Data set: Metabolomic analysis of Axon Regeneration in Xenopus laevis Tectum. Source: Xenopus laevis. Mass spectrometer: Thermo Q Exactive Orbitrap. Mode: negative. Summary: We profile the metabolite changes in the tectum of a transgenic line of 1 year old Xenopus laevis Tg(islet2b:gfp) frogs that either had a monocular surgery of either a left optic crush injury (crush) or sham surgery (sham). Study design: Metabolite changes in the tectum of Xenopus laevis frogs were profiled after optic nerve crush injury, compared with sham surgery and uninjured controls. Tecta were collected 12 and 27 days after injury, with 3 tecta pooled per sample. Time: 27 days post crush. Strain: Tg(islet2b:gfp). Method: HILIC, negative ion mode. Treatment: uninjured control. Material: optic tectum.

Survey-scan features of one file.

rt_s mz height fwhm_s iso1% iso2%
125 218.9863 2.5e3 30 - -
125 169.9921 2.1e3 25 - -
126 84.9894 2.0e4 18 - -
126 224.9826 2.0e4 5 - -
126 148.9517 1.6e4 13 - -
126 180.9888 9.1e3 86 - -
126 280.9831 2.2e3 23 - -
127 180.9726 6.0e4 4 - -
127 159.8687 5.6e4 18 - -
127 142.8958 5.4e4 24 - -
127 186.0015 3.9e4 18 - -
127 248.9607 3.5e4 4 - -
127 135.9701 3.3e4 5 - -
127 174.0941 2.3e4 21 - -
127 316.9483 1.9e4 4 - -
127 156.0559 1.6e4 12 - -
127 264.9349 1.5e4 4 - -
127 129.9749 1.3e4 4 - -
127 108.9345 1.1e4 18 - -
127 181.8603 9.9e3 7 - -
127 139.8961 9.4e3 15 - -
127 197.8024 8.6e3 8 - -
127 172.0660 7.8e3 9 - -
127 165.9023 7.3e3 30 - -
127 332.9225 7.2e3 6 - -
127 154.9229 7.1e3 14 - -
127 288.0880 6.7e3 10 - -
127 148.9057 5.1e3 19 - -
127 141.8940 4.9e3 22 - -
127 131.0352 4.2e3 7 - -
127 308.1716 3.8e3 16 - -
127 636.3697 3.7e3 6 - -
127 87.7135 3.7e3 19 - -
127 132.0194 3.5e3 4 - -
127 300.0316 3.1e3 15 - -
127 271.7438 2.9e3 20 - -
127 172.9406 2.7e3 9 - -
127 286.7411 2.7e3 18 - -
127 230.8276 2.1e3 8 - -
128 130.9916 4.4e3 34 - -
128 113.0016 3.8e3 26 - -
128 189.8919 3.8e3 16 - -
129 187.8606 6.1e4 8 - -
129 193.8151 4.1e4 4 - -
129 201.8970 2.8e3 29 - -
130 268.7963 3.1e3 12 - -
131 224.9825 1.6e4 5 - -
133 190.9280 6.2e4 5 - -
133 144.9909 3.5e4 20 - -
133 146.8910 9.0e3 30 - -
133 172.0642 7.6e3 5 - -
133 172.1086 5.7e3 5 - -
133 172.0272 4.3e3 16 - -
133 87.7158 3.8e3 21 - -
133 197.9226 3.1e3 49 - -
134 178.8149 5.9e4 6 - -
134 159.8687 5.5e4 5 - -
134 176.8167 5.4e4 5 - -
134 148.0065 5.3e4 10 6 -
134 170.8702 5.2e4 4 - -
134 186.0015 5.0e4 4 6 -
134 191.0000 4.9e4 21 - -
134 158.8459 4.9e4 4 - -
134 198.8080 4.1e4 8 - -
134 135.9701 4.0e4 10 - -
134 125.8981 4.0e4 4 - -
134 138.0047 4.0e4 23 - -
134 128.9586 3.6e4 4 - -
134 107.9927 3.6e4 12 - -
134 172.0911 3.4e4 7 - -
134 172.8672 3.4e4 4 - -
134 257.8194 3.1e4 6 - -
134 309.9587 3.1e4 5 - -
134 255.8223 3.0e4 4 - -
134 300.0969 2.8e4 12 13 -
134 178.8798 2.8e4 22 - -
134 180.9725 2.7e4 4 - -
134 298.9433 2.7e4 50 - -
134 146.9378 2.6e4 4 - -
134 191.8546 2.5e4 4 - -
134 132.8697 2.4e4 5 - -
134 314.1126 2.3e4 9 - -
134 118.0036 2.3e4 49 - -
134 232.1091 2.1e4 8 15 -
134 132.8693 1.9e4 5 - -
134 182.8962 1.9e4 4 - -
134 127.8963 1.8e4 17 - -
134 214.8797 1.7e4 4 - -
134 215.1381 1.6e4 8 - -
134 236.0959 1.6e4 8 - -
134 241.7579 1.6e4 12 - -
134 185.8652 1.5e4 4 - -
134 144.8928 1.5e4 35 - -
134 189.9311 1.4e4 4 - -
134 118.0135 1.4e4 4 - -
134 180.8117 1.3e4 4 - -
134 126.8800 1.3e4 4 - -
134 180.8130 1.3e4 4 - -
134 129.9748 1.3e4 4 - -
134 259.8166 1.3e4 4 - -
